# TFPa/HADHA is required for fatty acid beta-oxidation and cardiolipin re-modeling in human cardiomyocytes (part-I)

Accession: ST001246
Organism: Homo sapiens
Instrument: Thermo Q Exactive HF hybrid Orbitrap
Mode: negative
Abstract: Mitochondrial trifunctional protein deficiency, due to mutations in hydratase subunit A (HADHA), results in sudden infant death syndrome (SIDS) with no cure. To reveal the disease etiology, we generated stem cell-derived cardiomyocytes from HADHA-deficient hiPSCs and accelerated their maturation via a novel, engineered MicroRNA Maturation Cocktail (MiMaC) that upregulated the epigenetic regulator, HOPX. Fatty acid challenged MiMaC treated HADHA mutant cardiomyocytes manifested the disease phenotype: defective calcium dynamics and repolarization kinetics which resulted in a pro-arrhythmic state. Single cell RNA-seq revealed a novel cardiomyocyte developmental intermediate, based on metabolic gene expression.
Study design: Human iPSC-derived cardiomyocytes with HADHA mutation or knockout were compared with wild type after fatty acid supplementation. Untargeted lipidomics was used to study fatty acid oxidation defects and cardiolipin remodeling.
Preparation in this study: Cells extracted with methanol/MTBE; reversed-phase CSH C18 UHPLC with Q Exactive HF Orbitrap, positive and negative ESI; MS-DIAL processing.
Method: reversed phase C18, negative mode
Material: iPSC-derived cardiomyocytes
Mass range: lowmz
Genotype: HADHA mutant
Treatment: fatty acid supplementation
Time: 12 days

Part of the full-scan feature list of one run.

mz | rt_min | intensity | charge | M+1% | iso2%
481.3309 | 12.05 | 2.4e5 | - | - | -
1013.8258 | 12.05 | 2.3e5 | - | - | -
508.3762 | 12.05 | 2.2e5 | - | - | -
493.3616 | 12.05 | 2.1e5 | - | - | -
285.2707 | 12.05 | 2.0e5 | - | - | -
351.2519 | 12.05 | 1.8e5 | - | - | -
391.1480 | 12.05 | 1.7e5 | - | - | -
279.2329 | 12.05 | 1.6e5 | - | - | -
338.1975 | 12.05 | 1.4e5 | - | - | -
409.2911 | 12.05 | 1.4e5 | - | - | -
473.2174 | 12.05 | 1.3e5 | - | - | -
257.1394 | 12.05 | 1.3e5 | - | - | -
439.2834 | 12.05 | 1.3e5 | - | - | -
335.0512 | 12.05 | 1.3e5 | - | - | -
212.0524 | 12.05 | 1.3e5 | - | - | -
303.1449 | 12.05 | 1.3e5 | - | - | -
445.3536 | 12.05 | 1.3e5 | - | - | -
1102.8806 | 12.05 | 1.2e5 | - | - | -
301.9118 | 12.05 | 1.2e5 | - | - | -
256.0829 | 12.05 | 1.2e5 | - | - | -
935.7304 | 12.05 | 1.2e5 | - | - | -
885.9394 | 12.05 | 1.2e5 | - | - | -
123.0109 | 12.06 | 1.4e5 | - | - | -
212.0933 | 12.08 | 2.2e5 | - | - | -
1075.8491 | 12.08 | 1.5e5 | - | - | -
211.2294 | 12.08 | 1.3e5 | - | - | -
116.9196 | 12.12 | 7.4e5 | - | - | -
1115.8934 | 12.12 | 5.5e5 | 1 | 86 | 56
1055.8729 | 12.12 | 2.9e5 | - | - | -
1073.8464 | 12.12 | 2.6e5 | - | - | -
933.7276 | 12.12 | 1.9e5 | - | - | -
928.9900 | 12.12 | 1.7e5 | - | - | -
201.9401 | 12.12 | 1.4e5 | - | - | -
1101.8782 | 12.12 | 1.4e5 | - | - | -
173.0811 | 12.12 | 1.3e5 | - | - | -
821.6431 | 12.12 | 1.2e5 | - | - | -
927.9859 | 12.12 | 1.2e5 | - | - | -
473.2826 | 12.12 | 2.9e5 | - | - | -
1001.8070 | 12.12 | 2.1e5 | - | - | -
1102.8795 | 12.12 | 1.7e5 | - | - | -
615.5397 | 12.12 | 1.2e5 | - | - | -
257.2392 | 12.14 | 1.3e5 | - | - | -
137.0596 | 12.14 | 1.2e5 | - | - | -
134.8935 | 12.15 | 1.1e6 | - | - | -
1056.8754 | 12.15 | 2.1e5 | 1 | 80 | -
379.1975 | 12.15 | 1.9e5 | - | - | -
218.9307 | 12.15 | 1.9e5 | - | - | -
913.9706 | 12.15 | 1.3e5 | - | - | -
1014.8296 | 12.15 | 1.7e5 | - | - | -
215.8999 | 12.15 | 1.2e5 | - | - | -
212.0551 | 12.16 | 1.8e5 | - | - | -
212.1329 | 12.17 | 6.5e5 | - | - | -
159.0125 | 12.18 | 2.1e5 | - | - | -
337.2362 | 12.18 | 1.9e5 | - | - | -
212.0149 | 12.19 | 5.5e5 | - | - | -
352.2129 | 12.19 | 1.5e5 | - | - | -
198.9412 | 12.19 | 1.2e5 | - | - | -
437.2389 | 12.19 | 1.2e5 | - | - | -
116.9712 | 12.20 | 3.5e5 | - | - | -
158.9665 | 12.20 | 2.2e5 | - | - | -
956.0170 | 12.20 | 1.8e5 | - | - | -
970.0323 | 12.20 | 1.6e5 | 1 | 91 | -
297.2798 | 12.20 | 1.5e5 | - | - | -
493.2656 | 12.21 | 1.2e5 | - | - | -
283.2560 | 12.21 | 1.2e5 | - | - | -
998.0648 | 12.22 | 1.3e5 | 1 | 47 | -
297.2435 | 12.23 | 3.2e5 | - | - | -
277.1293 | 12.23 | 1.2e5 | - | - | -
155.0703 | 12.24 | 5.1e5 | - | - | -
361.1871 | 12.24 | 1.6e5 | - | - | -
100.9283 | 12.24 | 1.4e5 | - | - | -
1012.0805 | 12.24 | 1.4e5 | 1 | 82 | -
459.3269 | 12.24 | 1.2e5 | - | - | -
158.8913 | 12.25 | 1.6e5 | - | - | -
419.2288 | 12.25 | 1.6e5 | - | - | -
233.1545 | 12.26 | 1.2e5 | - | - | -
100.9370 | 12.27 | 1.2e5 | - | - | -
212.9264 | 12.28 | 1.8e5 | - | - | -
212.0932 | 12.28 | 1.8e5 | - | - | -
211.2278 | 12.28 | 1.6e5 | - | - | -
157.0861 | 12.28 | 1.5e5 | - | - | -
158.9665 | 12.29 | 2.3e5 | - | - | -
159.0126 | 12.29 | 1.8e5 | - | - | -
1040.1102 | 12.29 | 1.2e5 | 1 | 90 | -
379.1975 | 12.30 | 2.1e5 | - | - | -
225.1128 | 12.30 | 1.2e5 | - | - | -
365.2674 | 12.31 | 1.8e5 | - | - | -
115.0388 | 12.31 | 1.3e5 | - | - | -
247.1186 | 12.31 | 1.2e5 | - | - | -
134.0461 | 12.32 | 8.4e5 | - | - | -
213.9634 | 12.32 | 1.7e5 | - | - | -
253.2172 | 12.32 | 1.6e5 | - | - | -
1054.1271 | 12.32 | 1.5e5 | 1 | 64 | -
189.8607 | 12.32 | 1.2e5 | - | - | -
158.9381 | 12.32 | 9.0e5 | - | - | -
119.9458 | 12.33 | 7.6e5 | - | - | -
150.0009 | 12.33 | 4.4e5 | - | - | -
223.9844 | 12.33 | 3.4e5 | - | - | -
305.1607 | 12.33 | 2.8e5 | - | - | -
373.1868 | 12.33 | 1.8e5 | - | - | -
162.8414 | 12.33 | 1.6e5 | - | - | -
383.1742 | 12.33 | 1.6e5 | - | - | -
331.1399 | 12.33 | 1.6e5 | - | - | -
130.9910 | 12.33 | 1.5e5 | - | - | -
301.1658 | 12.33 | 1.4e5 | - | - | -
431.2285 | 12.33 | 1.4e5 | - | - | -
437.2392 | 12.33 | 1.3e5 | - | - | -
449.2397 | 12.33 | 1.3e5 | - | - | -
341.1276 | 12.33 | 1.2e5 | - | - | -
164.8384 | 12.33 | 1.2e5 | - | - | -
227.1286 | 12.33 | 1.2e5 | - | - | -
263.9499 | 12.34 | 9.8e5 | - | - | -
1061.9408 | 12.34 | 3.3e5 | 1 | 71 | 71
123.0109 | 12.34 | 2.1e5 | - | - | -
158.8914 | 12.34 | 2.0e5 | - | - | -
113.9969 | 12.34 | 1.8e5 | - | - | -
347.1712 | 12.34 | 1.7e5 | - | - | -
361.1870 | 12.34 | 1.6e5 | - | - | -
315.1451 | 12.34 | 1.4e5 | - | - | -
217.1076 | 12.34 | 1.3e5 | - | - | -
1096.1731 | 12.34 | 1.3e5 | 1 | 98 | -
200.9969 | 12.34 | 1.3e5 | - | - | -
221.1544 | 12.34 | 1.3e5 | - | - | -
1083.1602 | 12.34 | 1.2e5 | - | - | -
241.1808 | 12.34 | 1.2e5 | - | - | -
375.2023 | 12.35 | 1.5e5 | - | - | -
389.2182 | 12.35 | 1.2e5 | - | - | -
311.2956 | 12.35 | 2.3e5 | - | - | -
299.2590 | 12.35 | 1.2e5 | - | - | -
333.1556 | 12.36 | 3.4e5 | 1 | 15 | -
100.9513 | 12.36 | 2.4e5 | - | - | -
297.2798 | 12.36 | 2.0e5 | - | - | -
363.2026 | 12.36 | 1.7e5 | - | - | -
312.1722 | 12.36 | 1.7e5 | - | - | -
417.2131 | 12.36 | 1.4e5 | - | - | -
389.1818 | 12.36 | 1.4e5 | - | - | -
329.1612 | 12.36 | 1.2e5 | - | - | -
1138.2199 | 12.36 | 1.2e5 | 1 | 108 | -
212.0152 | 12.37 | 5.3e5 | - | - | -
212.0556 | 12.37 | 2.1e5 | - | - | -
143.1067 | 12.37 | 1.6e5 | - | - | -
1124.2035 | 12.37 | 1.4e5 | - | - | -
403.1974 | 12.37 | 1.3e5 | - | - | -
236.0961 | 12.37 | 1.2e5 | - | - | -
159.0104 | 12.38 | 2.8e5 | - | - | -
100.9248 | 12.38 | 2.4e5 | - | - | -
197.0480 | 12.38 | 3.1e5 | - | - | -
139.0754 | 12.38 | 1.4e5 | - | - | -
229.1079 | 12.40 | 1.5e5 | - | - | -
319.1399 | 12.40 | 1.4e5 | - | - | -
211.0971 | 12.40 | 1.4e5 | - | - | -
134.0461 | 12.41 | 8.4e5 | - | - | -
185.0812 | 12.41 | 2.3e5 | - | - | -
299.1499 | 12.41 | 1.4e5 | - | - | -
1166.2517 | 12.41 | 1.2e5 | - | - | -
311.1688 | 12.41 | 7.7e5 | - | - | -
171.1381 | 12.41 | 6.3e5 | - | - | -
290.9688 | 12.41 | 6.2e5 | - | - | -
339.2328 | 12.41 | 3.5e5 | 1 | 17 | -
257.9473 | 12.41 | 3.0e5 | - | - | -
257.1394 | 12.41 | 1.9e5 | - | - | -
217.0282 | 12.41 | 1.8e5 | - | - | -
269.1394 | 12.41 | 1.3e5 | - | - | -
329.1521 | 12.41 | 1.2e5 | - | - | -
213.1855 | 12.41 | 1.2e5 | - | - | -
325.1842 | 12.42 | 8.9e5 | 1 | 23 | -
227.2013 | 12.42 | 6.9e5 | - | - | -
150.0009 | 12.42 | 5.0e5 | - | - | -
339.2000 | 12.42 | 4.8e5 | - | - | -
269.2486 | 12.42 | 4.4e5 | - | - | -
241.1078 | 12.42 | 2.8e5 | - | - | -
129.0546 | 12.42 | 2.3e5 | - | - | -
245.1030 | 12.42 | 2.0e5 | - | - | -
465.3256 | 12.42 | 2.0e5 | - | - | -
265.1480 | 12.42 | 1.9e5 | - | - | -
352.2130 | 12.42 | 1.9e5 | - | - | -
421.2079 | 12.42 | 1.4e5 | - | - | -
1180.2672 | 12.42 | 1.2e5 | - | - | -
269.2124 | 12.43 | 2.6e5 | - | - | -
143.0703 | 12.43 | 2.1e5 | - | - | -
213.1491 | 12.43 | 1.2e5 | - | - | -
151.0390 | 12.44 | 3.2e5 | - | - | -
100.9363 | 12.45 | 2.2e5 | - | - | -
389.2911 | 12.45 | 1.9e5 | - | - | -
274.1815 | 12.45 | 1.7e5 | - | - | -
335.0513 | 12.45 | 1.5e5 | - | - | -
291.1450 | 12.45 | 1.5e5 | - | - | -
173.0811 | 12.45 | 1.4e5 | - | - | -
113.0596 | 12.46 | 3.6e5 | - | - | -
258.2518 | 12.46 | 3.6e5 | - | - | -
226.0902 | 12.46 | 3.2e5 | - | - | -
282.2520 | 12.46 | 2.5e5 | - | - | -
321.1554 | 12.46 | 2.2e5 | - | - | -
201.1128 | 12.46 | 1.6e5 | - | - | -
201.0763 | 12.46 | 1.4e5 | - | - | -
313.1656 | 12.46 | 1.2e5 | - | - | -
202.9390 | 12.46 | 1.2e5 | - | - | -
395.1923 | 12.47 | 1.7e5 | - | - | -
453.2344 | 12.47 | 1.4e5 | - | - | -
367.3582 | 12.47 | 1.3e5 | - | - | -
